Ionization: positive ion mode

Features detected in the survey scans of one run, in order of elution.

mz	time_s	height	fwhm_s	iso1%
539.527	1019	3.5e1	4	-
393.303	1019	3.2e1	7	-
627.585	1020	3.3e1	4	-
951.575	1020	1.9e1	4	-
697.659	1021	5.2e1	6	-
623.639	1021	4.9e1	6	-
684.661	1021	2.9e1	4	-
518.477	1021	2.4e1	5	-
631.593	1021	5.6e1	5	-
615.540	1021	4.7e1	8	-
641.566	1021	4.2e1	2	-
601.537	1022	5.2e1	5	-
524.527	1022	4.8e1	4	-
585.516	1022	3.2e1	6	-
710.653	1022	3.1e1	4	-
357.272	1022	4.2e1	6	-
702.690	1022	4.1e1	5	-
556.588	1022	3.8e1	13	-
661.658	1022	3.5e1	5	-
615.574	1022	3.4e1	4	-
520.496	1022	3.1e1	4	-
102.090	1022	3.0e1	10	-
544.486	1022	1.9e1	4	-
663.660	1023	4.5e1	4	-
570.590	1023	3.4e1	6	-
527.542	1023	2.7e1	5	-
548.514	1023	5.7e1	6	-
658.628	1023	5.3e1	14	-
560.525	1023	5.1e1	7	-
656.624	1023	5.0e1	4	-
572.507	1023	4.8e1	5	-
613.539	1023	3.4e1	6	-
526.429	1023	2.5e1	3	-
758.740	1023	2.0e1	6	-
628.582	1024	5.8e1	5	-
670.635	1024	5.5e1	9	-
614.564	1024	5.2e1	3	-
600.553	1024	4.9e1	6	-
146.983	1024	4.2e1	26	-
559.493	1024	3.2e1	4	-
452.411	1024	3.1e1	4	-
575.409	1024	2.5e1	5	-
481.450	1024	2.2e1	5	-
577.421	1024	1.8e1	4	-
637.650	1024	5.9e1	5	-
577.552	1024	5.7e1	17	-
574.531	1024	5.5e1	12	-
589.544	1024	5.1e1	20	-
587.525	1024	4.9e1	15	-
642.589	1024	4.6e1	5	-
679.661	1024	3.9e1	4	-
701.661	1024	2.6e1	5	-
526.542	1025	5.1e1	6	-
704.705	1025	4.7e1	4	-
539.536	1025	4.5e1	9	-
537.513	1025	4.5e1	3	-
546.499	1025	4.5e1	9	-
313.243	1025	4.1e1	14	-
728.702	1025	3.3e1	8	-
545.489	1025	3.0e1	10	-
503.335	1025	1.3e1	4	-
712.679	1025	3.7e1	3	-
585.507	1025	3.1e1	4	-
513.509	1025	2.3e1	4	-
265.970	1025	2.2e1	10	-
380.335	1025	1.9e1	4	-
725.691	1025	1.6e1	6	-
124.088	1025	1.3e1	5	-
672.639	1026	5.7e1	14	-
656.610	1026	5.7e1	7	-
654.612	1026	4.6e1	5	-
496.483	1026	3.8e1	9	-
521.481	1026	3.4e1	8	-
555.574	1026	2.9e1	12	-
368.396	1026	5.8e1	5	-
560.513	1026	4.9e1	10	-
714.693	1026	4.7e1	6	-
696.658	1026	4.5e1	6	-
547.487	1026	4.4e1	5	-
726.676	1026	3.2e1	6	-
705.543	1026	3.2e1	4	-
570.605	1026	2.8e1	10	-
507.470	1026	2.8e1	16	-
549.525	1027	5.0e1	5	-
643.587	1027	4.5e1	9	-
482.446	1027	4.2e1	6	-
452.403	1027	2.7e1	6	-
454.368	1027	2.0e1	4	-
589.559	1027	5.1e1	7	-
572.524	1027	4.9e1	4	-
547.497	1027	4.5e1	6	-
506.475	1027	3.2e1	3	-
519.470	1027	3.1e1	4	-
625.535	1027	3.0e1	4	-
727.693	1027	2.6e1	5	-
414.290	1027	2.4e1	8	-
760.646	1027	2.1e1	5	-
484.397	1027	1.8e1	4	-
668.639	1028	5.9e1	8	-
546.506	1028	5.4e1	14	-
559.494	1028	4.4e1	3	-
129.992	1028	2.0e1	7	-
408.361	1028	1.9e1	4	-
542.438	1028	1.9e1	4	-
502.442	1028	1.4e1	4	-
615.561	1028	4.7e1	5	-
533.485	1028	3.8e1	7	-
371.286	1028	3.0e1	4	-
479.429	1028	1.8e1	4	-
577.393	1028	1.6e1	5	-
541.448	1028	1.5e1	4	-
702.697	1029	4.3e1	4	-
385.299	1029	3.6e1	8	-
486.515	1029	1.6e1	8	-
464.407	1029	1.3e1	4	-
629.573	1029	4.3e1	3	-
531.400	1029	3.2e1	4	-
327.250	1029	1.7e1	5	-
358.268	1029	1.6e1	6	-
586.536	1030	4.1e1	3	-
391.288	1030	3.1e1	5	-
519.456	1030	2.8e1	3	-
685.667	1030	2.4e1	6	-
601.543	1030	5.1e1	13	-
508.491	1030	4.0e1	12	-
584.617	1030	4.0e1	6	-
845.655	1030	3.2e1	3	-
557.483	1030	2.7e1	4	-
514.529	1030	1.9e1	6	-
487.375	1031	4.5e1	15	-
750.776	1031	1.9e1	5	-
675.659	1032	4.7e1	7	-
768.717	1032	2.0e1	8	-
1347.909	1032	1.4e1	4	-
1370.966	1032	1.2e1	4	-
565.551	1032	5.9e1	11	-
684.652	1032	5.0e1	7	-
496.477	1032	4.1e1	4	-
667.591	1032	3.0e1	5	-
621.433	1032	1.9e1	4	-
613.558	1033	4.9e1	7	-
522.496	1033	4.8e1	4	-
545.482	1033	3.6e1	9	-
584.506	1033	3.5e1	5	-
273.176	1033	2.8e1	5	-
102.092	1033	2.6e1	10	-
583.497	1033	1.6e1	4	-
649.651	1033	5.9e1	8	-
561.516	1033	4.5e1	15	-
544.489	1033	3.2e1	8	-
740.717	1033	2.4e1	7	-
526.538	1034	4.5e1	5	-
413.283	1034	4.5e1	4	-
492.459	1034	2.2e1	4	-
587.522	1034	4.7e1	6	-
677.689	1034	4.6e1	5	-
419.323	1034	4.5e1	15	-
217.104	1034	4.2e1	5	-
506.472	1034	3.4e1	8	-
555.565	1034	3.1e1	5	-
443.338	1035	4.8e1	12	-
399.311	1035	4.7e1	9	-
534.509	1035	4.4e1	12	-
535.504	1035	4.4e1	13	-
533.478	1035	4.2e1	5	-
429.316	1035	3.5e1	5	-
684.217	1035	2.7e1	3	-
754.721	1035	2.6e1	7	-
513.420	1035	1.6e1	7	-
589.553	1035	5.5e1	8	-
558.495	1035	3.7e1	8	-
521.485	1035	3.7e1	4	-
385.301	1035	3.4e1	3	-
766.745	1035	1.6e1	3	-
600.531	1036	5.1e1	4	-
419.319	1036	3.9e1	9	-
701.664	1036	3.4e1	3	-
556.589	1036	2.9e1	5	-
112.093	1036	1.1e1	5	-
645.611	1036	5.7e1	20	-
182.191	1036	5.5e1	8	-
656.618	1036	5.5e1	12	-
549.511	1036	5.0e1	4	-
685.649	1036	3.9e1	3	-
503.424	1036	2.9e1	3	-
591.561	1037	5.6e1	10	-
643.596	1037	5.3e1	7	-
553.555	1037	4.2e1	3	-
527.451	1037	2.6e1	5	-
528.551	1037	2.5e1	5	-
463.397	1037	1.6e1	4	-
631.595	1037	5.7e1	3	-
399.325	1037	4.8e1	6	-
523.510	1037	4.6e1	7	-
598.623	1037	3.6e1	6	-
496.488	1037	3.6e1	5	-
400.319	1037	1.5e1	3	-
522.503	1038	5.7e1	13	-
601.550	1038	5.1e1	7	-
720.716	1038	4.6e1	3	-
